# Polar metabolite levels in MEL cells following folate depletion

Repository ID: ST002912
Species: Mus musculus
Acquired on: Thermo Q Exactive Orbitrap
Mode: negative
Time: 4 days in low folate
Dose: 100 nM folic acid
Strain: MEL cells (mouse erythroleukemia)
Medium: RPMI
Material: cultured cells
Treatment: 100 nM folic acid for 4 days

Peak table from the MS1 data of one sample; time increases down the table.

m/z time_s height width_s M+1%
300.988 285 5.1e4 17 -
269.140 285 4.1e4 45 -
148.052 285 3.9e4 23 -
316.951 285 3.8e4 36 -
268.237 285 2.9e4 126 -
167.108 285 2.8e4 17 -
71.014 286 4.4e5 38 -
216.088 286 6.6e4 46 -
125.900 286 5.9e4 27 -
162.013 286 5.0e4 45 -
173.027 286 3.7e4 16 -
440.143 286 3.2e4 26 -
180.016 286 2.9e4 26 -
273.093 288 3.3e4 41 -
241.182 288 2.6e4 13 -
313.239 288 2.6e4 16 -
110.976 289 1.6e5 19 -
212.166 289 3.0e4 33 -
794.556 289 2.9e4 48 -
100.988 289 2.8e4 9 -
130.051 291 4.5e5 20 -
232.925 291 3.9e5 13 -
310.903 291 1.2e5 7 -
370.870 291 7.9e4 10 -
344.147 291 6.9e4 39 -
241.073 291 3.2e4 10 -
165.093 291 3.0e4 10 -
310.177 291 2.9e4 10 -
255.124 291 2.7e4 16 -
266.953 291 2.6e4 17 -
156.076 292 1.4e5 19 -
140.036 292 3.4e4 196 -
204.065 292 3.1e4 17 -
421.045 292 2.7e4 19 -
190.073 294 9.7e4 46 -
176.104 294 4.7e4 20 -
322.025 294 3.1e4 9 -
154.051 294 2.9e4 10 -
395.391 294 2.9e4 7 -
172.093 294 2.7e4 12 -
297.048 294 2.7e4 12 -
147.046 295 1.2e5 16 -
180.077 295 3.3e4 9 -
237.150 295 3.3e4 26 -
129.031 295 3.1e4 41 -
159.103 295 3.0e4 45 -
114.937 297 1.5e5 32 -
219.015 297 8.1e4 103 -
174.091 297 7.3e4 17 -
214.092 297 5.8e4 17 -
288.121 297 5.5e4 56 -
174.106 297 5.3e4 19 -
137.987 297 3.7e4 183 -
190.018 297 3.6e4 33 -
307.156 297 2.8e4 26 -
243.063 297 2.7e4 16 -
101.025 298 3.5e5 52 6
148.008 298 1.8e5 39 -
210.114 298 3.3e4 6 -
94.956 298 2.8e4 39 -
167.071 298 2.8e4 16 -
293.140 298 2.7e4 16 -
259.077 298 2.7e4 12 -
281.176 298 2.7e4 19 -
241.182 298 2.7e4 26 -
96.978 299 4.5e5 12 -
130.051 299 4.5e5 23 -
94.993 299 9.5e4 49 -
112.041 299 5.2e4 100 -
245.078 299 5.1e4 49 -
220.179 299 3.5e4 67 -
327.191 299 2.8e4 57 -
276.932 301 5.4e4 36 -
252.111 301 5.3e4 17 -
95.006 301 3.6e4 83 -
252.074 301 3.1e4 22 -
94.984 302 9.9e4 41 -
167.108 302 3.7e4 12 -
235.954 302 2.9e4 12 -
156.952 302 2.7e4 26 -
145.984 302 2.7e4 33 -
193.087 302 2.6e4 45 -
129.014 307 5.4e4 31 -
167.035 307 3.8e4 28 -
148.052 307 3.5e4 12 -
178.018 307 3.3e4 41 -
299.150 307 3.3e4 7 -
200.174 307 2.6e4 10 -
82.030 307 2.6e4 33 -
85.005 308 5.1e4 158 -
125.901 308 5.0e4 23 -
99.045 308 3.5e4 22 -
200.943 308 2.6e4 13 -
116.929 310 3.9e5 74 -
250.948 311 5.4e4 227 -
220.888 311 3.6e4 18 -
135.067 313 4.0e4 15 -
311.151 313 3.6e4 29 -
95.012 313 3.1e4 25 -
94.951 313 3.1e4 16 -
129.026 313 2.9e4 18 -
226.084 314 2.7e5 20 -
181.051 314 2.2e5 32 13
339.328 314 3.0e4 33 -
248.066 314 2.8e4 9 -
94.956 316 3.2e4 43 -
131.055 316 3.0e4 36 -
91.040 317 1.4e5 19 -
140.048 317 9.6e4 15 -
80.012 317 6.7e4 177 -
110.036 317 4.5e4 20 -
132.868 317 3.5e4 26 -
101.989 317 3.3e4 51 -
199.062 317 3.1e4 32 -
101.036 317 2.8e4 23 -
204.089 317 2.6e4 25 -
328.046 318 8.9e4 56 -
187.073 318 6.2e4 59 -
102.990 318 2.9e4 13 -
102.020 318 2.7e4 20 -
154.948 320 2.5e5 19 -
370.870 320 1.7e5 16 -
292.892 320 1.2e5 16 -
254.907 320 7.8e4 19 -
234.922 320 7.5e4 29 -
371.976 320 5.7e4 75 -
256.971 320 4.3e4 13 -
227.087 320 2.9e4 15 -
197.083 320 2.8e4 26 -
96.978 321 4.7e5 22 -
259.964 321 6.8e4 169 -
99.020 321 6.6e4 12 -
129.025 321 6.6e4 52 -
82.954 321 4.8e4 32 -
197.959 321 4.8e4 45 -
227.166 321 2.9e4 12 -
132.049 321 2.5e4 19 -
94.993 323 1.0e5 46 -
275.003 323 3.0e4 19 -
164.021 323 2.8e4 51 -
186.078 323 2.7e4 12 -
260.130 323 2.5e4 31 -
227.129 324 3.8e4 9 -
114.936 326 1.4e5 16 -
134.973 326 6.8e4 175 -
172.002 326 3.2e4 36 -
170.102 326 2.9e4 7 -
260.929 326 2.8e4 33 -
124.052 326 2.7e4 28 -
114.020 327 2.3e5 90 -
125.900 327 6.5e4 17 -
373.973 327 4.7e4 56 -
192.104 327 4.3e4 93 -
154.960 327 3.9e4 67 -
154.999 327 3.5e4 20 -
201.114 327 3.5e4 55 -
94.950 327 3.2e4 27 -
283.165 327 2.8e4 9 -
310.903 329 2.3e5 6 -
210.983 329 2.1e5 81 -
347.044 329 8.6e4 17 -
89.053 329 7.7e4 13 -
130.081 329 7.6e4 23 -
146.966 329 5.6e4 35 -
251.004 329 4.7e4 19 -
223.135 329 4.1e4 39 -
212.018 329 3.8e4 54 -
107.934 329 3.3e4 36 -
134.895 329 3.1e4 59 -
130.082 330 2.1e5 9 -
130.093 330 2.0e5 20 -
156.944 330 9.3e4 72 -
158.083 330 9.1e4 24 -
130.137 330 8.0e4 17 -
105.936 330 7.1e4 138 -
281.152 330 5.5e4 269 -
191.108 330 5.3e4 17 -
208.078 330 4.7e4 17 -
281.177 330 3.9e4 17 -
130.077 330 3.4e4 13 -
255.124 330 3.1e4 30 -
164.036 330 3.1e4 19 -
78.967 330 3.0e4 152 -
188.021 331 8.3e4 51 -
136.108 331 5.6e4 19 -
166.051 331 3.8e4 27 -
151.040 331 3.3e4 52 -
113.061 331 3.0e4 16 -
131.085 333 1.2e5 22 -
248.974 333 9.4e4 219 -
168.051 333 7.6e4 19 -
242.008 333 6.9e4 19 -
170.083 333 5.5e4 32 -
219.078 333 4.7e4 22 -
185.112 333 4.0e4 106 -
279.124 333 2.6e4 19 -
96.978 334 4.2e5 16 -
372.972 334 2.1e5 75 -
89.002 334 1.2e5 23 -
250.039 334 1.0e5 53 -
269.027 334 9.0e4 30 -
167.058 334 8.8e4 225 -
237.077 334 8.6e4 43 -
94.984 334 8.2e4 26 -
397.228 334 4.7e4 175 -
252.995 334 3.6e4 68 -
126.056 334 2.7e4 17 -
103.999 336 2.7e5 243 -
130.083 336 2.4e5 19 -
130.084 336 1.5e5 13 -
173.958 336 1.3e5 7 -
174.955 336 1.0e5 7 -
138.020 336 9.8e4 127 -
118.958 336 5.9e4 38 -
372.027 336 5.5e4 36 -
351.114 336 5.3e4 48 -
269.140 336 4.7e4 33 -
239.060 336 3.9e4 16 -
255.226 336 3.9e4 14 -
275.168 336 3.4e4 17 -
129.068 336 2.6e4 39 -
232.925 337 5.3e5 6 -
136.101 337 3.1e5 17 -
221.013 337 3.0e5 6 -
257.090 337 2.9e5 19 12
193.072 337 2.6e5 17 -
194.940 337 1.9e5 6 -
310.903 337 1.5e5 7 -
245.048 337 1.2e5 16 -
292.892 337 1.0e5 6 -
130.094 337 9.1e4 20 -
130.127 337 6.7e4 17 -
227.130 337 5.6e4 13 -
209.990 337 5.0e4 39 -
140.072 337 3.7e4 30 -
385.094 337 3.6e4 26 -
254.907 337 3.5e4 12 -
99.045 337 3.1e4 22 -
146.046 339 1.1e5 84 -
138.111 339 4.5e4 19 -
191.108 339 3.8e4 10 -
499.202 339 3.7e4 17 -
126.031 339 3.4e4 19 -
91.745 339 2.8e4 12 -
293.998 340 2.1e5 93 -
114.936 340 1.4e5 12 -
341.197 340 4.2e4 17 -
467.195 340 3.4e4 35 -
207.140 340 3.1e4 12 -
195.906 340 3.1e4 10 -
155.002 342 4.4e5 10 -
295.996 342 6.0e4 42 -
86.025 342 4.7e4 52 -
256.058 342 4.3e4 16 -
130.039 342 4.3e4 9 -
238.010 342 3.5e4 49 -
163.062 343 4.1e4 13 -
330.132 343 3.9e4 27 -
296.991 343 3.2e4 41 -
89.013 343 3.1e4 14 -
150.002 343 3.1e4 42 -
89.053 344 1.3e5 7 -
96.009 344 2.8e4 13 -
275.003 346 5.0e4 16 -
142.999 347 1.2e5 22 -
125.900 347 6.4e4 19 -
145.034 347 4.7e4 68 -
215.013 347 3.3e4 10 -
129.039 349 1.1e5 13 -
127.898 349 3.6e4 14 -
198.022 349 3.4e4 17 -
107.934 349 2.8e4 14 -
313.090 350 5.0e4 14 -
179.057 350 4.6e4 17 -
201.078 350 3.1e4 13 -
89.033 352 5.2e4 20 -
129.059 352 3.1e4 29 -
100.041 352 2.9e4 13 -
129.039 353 1.4e5 19 -
140.036 353 3.9e4 12 -
147.947 353 3.6e4 16 -
150.018 353 3.4e4 19 -
227.093 353 3.3e4 12 -
136.992 353 3.0e4 17 -
142.999 355 2.2e5 7 -
169.088 355 5.0e4 19 -
127.052 355 4.3e4 77 -
258.079 355 4.0e4 11 -
213.078 355 3.0e4 26 -
114.936 356 1.2e5 24 -
110.036 356 8.3e4 13 -
124.041 356 6.2e4 255 -
127.040 356 3.5e4 24 -
125.047 357 3.5e5 19 -
217.084 357 1.2e5 42 -
129.014 357 6.4e4 16 -
173.027 357 6.2e4 52 -
130.137 357 4.7e4 20 -
142.015 359 8.5e4 132 -
261.007 359 7.6e4 90 -
304.105 359 4.8e4 42 -
274.021 359 4.7e4 71 -
201.024 359 4.4e4 27 -
352.090 360 7.5e4 27 -
390.983 360 5.2e4 46 -
144.067 360 3.7e4 20 -
322.115 360 3.4e4 11 -
130.083 362 1.6e5 10 -
267.074 362 1.1e5 22 -
129.024 362 9.7e4 30 -
130.094 362 8.1e4 16 -
156.002 362 6.7e4 22 -
182.989 362 6.2e4 36 -
130.048 362 5.6e4 19 -
130.138 362 4.8e4 17 -
130.093 363 1.6e5 20 -
155.023 363 6.5e4 45 -
99.020 363 4.1e4 20 -
130.128 363 3.8e4 14 -
311.151 363 3.0e4 13 -
159.067 363 3.0e4 10 -
141.093 363 2.6e4 19 -
217.036 365 1.2e5 43 -
186.042 365 4.3e4 17 -
396.350 366 5.4e4 37 -
334.079 366 5.1e4 22 -
89.002 367 1.2e5 40 -
250.145 367 4.5e4 56 -
89.015 369 4.3e4 46 -
172.026 370 1.7e5 88 -
129.024 370 1.4e5 35 -
125.901 370 9.3e4 20 -
288.930 370 5.5e4 30 -
131.094 370 4.1e4 19 -
211.135 370 3.9e4 13 -
89.013 370 2.5e4 17 -
87.009 372 4.5e5 13 -
213.002 372 1.6e5 82 -
89.053 372 8.5e4 24 -
159.030 372 7.7e4 27 -
154.999 372 6.9e4 68 -
157.051 372 5.0e4 7 -
88.996 373 1.3e5 46 -
232.047 373 1.1e5 49 -
363.039 373 7.9e4 32 -
137.004 373 5.7e4 7 -
129.059 373 5.0e4 30 -
89.031 373 4.7e4 17 -
429.153 373 4.6e4 27 -
156.002 375 1.1e5 29 -
275.059 375 8.3e4 23 -
503.197 375 7.0e4 35 -
366.020 375 4.0e4 23 -
194.992 376 5.2e5 33 -
193.024 376 2.9e5 48 -
369.009 376 2.7e5 24 -
199.013 376 2.1e5 81 -
190.008 376 1.2e5 32 -
151.002 376 1.2e5 22 -
191.010 376 9.2e4 17 -
228.010 376 8.5e4 42 -
377.055 376 7.3e4 20 -
129.069 376 6.5e4 20 -
316.049 376 6.1e4 25 -
371.976 376 5.6e4 10 -
123.007 376 4.4e4 13 -
71.014 377 4.1e5 22 -
187.049 377 2.6e5 45 21
308.987 377 1.2e5 19 -
365.057 377 1.2e5 33 -
290.946 377 1.1e5 42 -
212.018 377 8.9e4 27 -
381.080 377 7.9e4 26 -
144.007 377 7.2e4 27 -
305.033 377 6.6e4 14 -
384.099 377 6.2e4 33 -
128.981 377 5.9e4 32 -
198.022 377 5.4e4 27 -
372.027 377 5.2e4 30 -
352.214 377 5.0e4 13 -
388.023 377 4.6e4 10 -
116.983 379 1.9e5 12 -
217.017 379 1.5e5 45 -
256.992 379 1.5e5 27 -
389.018 379 1.1e5 23 -
162.041 379 9.6e4 23 -
127.999 379 9.3e4 37 -
154.015 379 8.9e4 40 -
134.047 379 8.7e4 13 -
313.005 379 7.1e4 27 -
208.047 379 7.0e4 24 -
264.045 379 6.9e4 25 -
166.976 379 5.7e4 20 -
233.047 379 5.7e4 42 -
113.996 379 4.9e4 38 -
156.067 379 4.3e4 42 -
135.030 380 4.6e5 30 -
409.044 380 3.8e5 19 15
306.052 380 1.5e5 20 -
392.049 380 1.5e5 24 -
